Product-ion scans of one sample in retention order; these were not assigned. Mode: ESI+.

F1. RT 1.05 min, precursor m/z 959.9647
strong (>30%): 959.9691
medium (5-30%): 430.4219 441.0363 608.7291 788.5763 824.8708 830.3903 957.9851 958.0264
weak (<5%): 371.8686 375.8245 429.2047 742.7948 820.7661 890.4773 921.9961

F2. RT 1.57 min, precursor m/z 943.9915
strong (>30%): 943.9902
medium (5-30%): 226.9483 375.8397 392.3732 463.3206 472.4817 659.2724 666.7698 672.1097 712.8302 753.6824 767.6520 768.2145 775.9733 799.7087 814.8066 877.5649 901.6592

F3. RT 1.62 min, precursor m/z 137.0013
strong (>30%): 97.9946 106.9998 116.0045
medium (5-30%): 89.9777 97.0141 98.9576 98.9911 107.9998 114.9891 115.0104 117.0012 121.9759 128.0157
weak (<5%): 80.9540 90.9833 102.9337 121.0951 125.9613

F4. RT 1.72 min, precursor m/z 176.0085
strong (>30%): 97.9944 101.0047 106.9990 116.0044 137.0010
medium (5-30%): 90.9924 98.9914 107.9988 117.0018 134.9805 138.0011 138.9980 144.9866 146.0043 146.0598 147.0077 148.0013 156.9655

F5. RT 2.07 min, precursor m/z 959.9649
strong (>30%): 959.9651
medium (5-30%): 452.8888 456.9171 957.9904
weak (<5%): 476.4137 525.1958 659.3901 659.6968 705.7172 735.0581 789.0511 803.0330 858.6891 864.1801 865.8658 870.6982 879.8837 914.2831

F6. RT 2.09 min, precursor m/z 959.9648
strong (>30%): 959.9603
medium (5-30%): 627.7057 790.9921 807.7151 880.3560 900.2554 940.9839 957.9711
weak (<5%): 448.8402 587.7346 751.7222 793.0029 810.3079 820.6288 820.7485 825.4650 867.0784 941.4846

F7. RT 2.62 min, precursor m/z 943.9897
strong (>30%): 943.9892
medium (5-30%): 285.0754 483.5035 764.6722 817.1096 941.4294
weak (<5%): 221.1010 302.1178 337.9244 349.1417 443.1705 678.6945 697.9616 721.9727 730.7104 762.2244 780.3431 809.5323

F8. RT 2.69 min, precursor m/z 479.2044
strong (>30%): 479.2029
medium (5-30%): 102.0633 199.1059 211.0755 281.1340 281.1607 294.1283 391.9359 392.1212 393.8729 400.0906 414.9474 439.0323 441.1324 443.0154 463.9251 470.2101 472.2094

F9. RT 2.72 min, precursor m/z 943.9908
strong (>30%): 941.4357 942.4415 943.9921
medium (5-30%): 285.1124 355.1772 387.1552 404.1935 452.2496 522.0445 559.2457 665.2808 748.4957 764.7712 767.0956 824.3601 834.0361 838.7098 923.4236

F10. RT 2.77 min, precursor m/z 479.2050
strong (>30%): 479.2054
medium (5-30%): 150.0912 401.2386 470.2002
weak (<5%): 205.1098 258.1035 267.1038 288.1416 290.1145 308.1307 309.1294 319.1334 398.1663 403.1123 465.1392 472.1493 472.2080 477.2197

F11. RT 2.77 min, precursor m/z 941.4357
strong (>30%): 941.4368
weak (<5%): 187.0608 387.1517 471.2197 473.2068 479.2020 480.2072 647.3049 665.2901 743.3498 825.3688 842.3478 897.4140 903.4544 923.4277 924.4026 925.4291 938.9263

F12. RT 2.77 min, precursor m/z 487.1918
strong (>30%): 487.1900
medium (5-30%): 150.0932 158.9883 200.0563 201.0061 348.1570 349.1901 358.1277 366.1074 406.1446 412.6642 428.6731 429.1488 459.2559 469.0362 477.2788 480.1747 485.3697

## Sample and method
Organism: Cyanobacteria
Mass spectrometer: maXis
Preparation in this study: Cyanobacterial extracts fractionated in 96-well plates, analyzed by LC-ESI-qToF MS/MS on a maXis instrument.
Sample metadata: method: LC-ESI-qToF MS/MS, maXis
Study: Cyanobacteria
MassIVE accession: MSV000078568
